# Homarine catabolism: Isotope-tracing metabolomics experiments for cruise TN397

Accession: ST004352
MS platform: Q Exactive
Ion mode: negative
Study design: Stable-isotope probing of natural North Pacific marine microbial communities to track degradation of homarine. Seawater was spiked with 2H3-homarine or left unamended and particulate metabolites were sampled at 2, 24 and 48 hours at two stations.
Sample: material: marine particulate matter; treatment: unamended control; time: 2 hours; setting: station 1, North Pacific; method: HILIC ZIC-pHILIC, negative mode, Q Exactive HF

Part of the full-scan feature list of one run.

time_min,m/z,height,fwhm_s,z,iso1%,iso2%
9.23,161.0459,9.9e4,13,-,-,-
9.23,160.0621,9.1e4,9,-,-,-
9.23,172.0623,9.1e4,12,-,-,-
9.23,200.0938,8.0e4,14,-,-,-
9.23,152.0458,7.3e4,44,-,-,-
9.23,166.0616,6.8e4,14,-,-,-
9.23,201.0778,6.2e4,5,-,-,-
9.23,225.0892,5.9e4,20,-,-,-
9.23,174.0779,5.8e4,15,-,-,-
9.23,184.0623,5.5e4,21,-,-,-
9.23,137.0460,5.4e4,14,-,-,-
9.23,203.0933,4.8e4,7,-,-,-
9.23,164.0572,4.6e4,7,-,-,-
9.25,198.0781,1.1e5,31,-,-,-
9.25,179.0569,1.0e5,10,-,-,-
9.25,138.0300,8.0e4,18,-,-,-
9.25,178.0617,8.0e4,11,-,-,-
9.25,216.0890,7.8e4,26,-,-,-
9.25,133.0398,7.6e4,32,-,-,-
9.25,151.0618,6.2e4,9,-,-,-
9.25,185.0828,5.8e4,10,-,-,-
9.25,158.0717,5.7e4,12,-,-,-
9.25,151.0505,5.6e4,11,-,-,-
9.25,259.9364,5.5e4,16,-,-,-
9.25,94.0400,5.4e4,15,-,-,-
9.25,185.9492,4.6e4,13,-,-,-
9.25,205.0736,4.3e4,19,-,-,-
9.25,146.0544,3.9e4,13,-,-,-
9.27,210.9315,3.9e5,38,-,-,-
9.27,131.8890,9.2e4,10,-,-,-
9.27,312.9089,6.9e4,20,-,-,-
9.27,232.9247,6.5e4,24,-,-,-
9.27,332.9164,6.5e4,19,-,-,-
9.27,158.9083,5.0e4,27,-,-,-
9.27,74.9608,5.0e4,17,-,-,-
9.27,256.2365,4.6e4,27,-,-,-
9.27,228.0699,4.4e4,17,-,-,-
9.28,286.9124,1.0e5,39,-,-,-
9.28,138.8745,8.5e4,29,-,-,-
9.30,96.9207,6.5e4,9,-,-,-
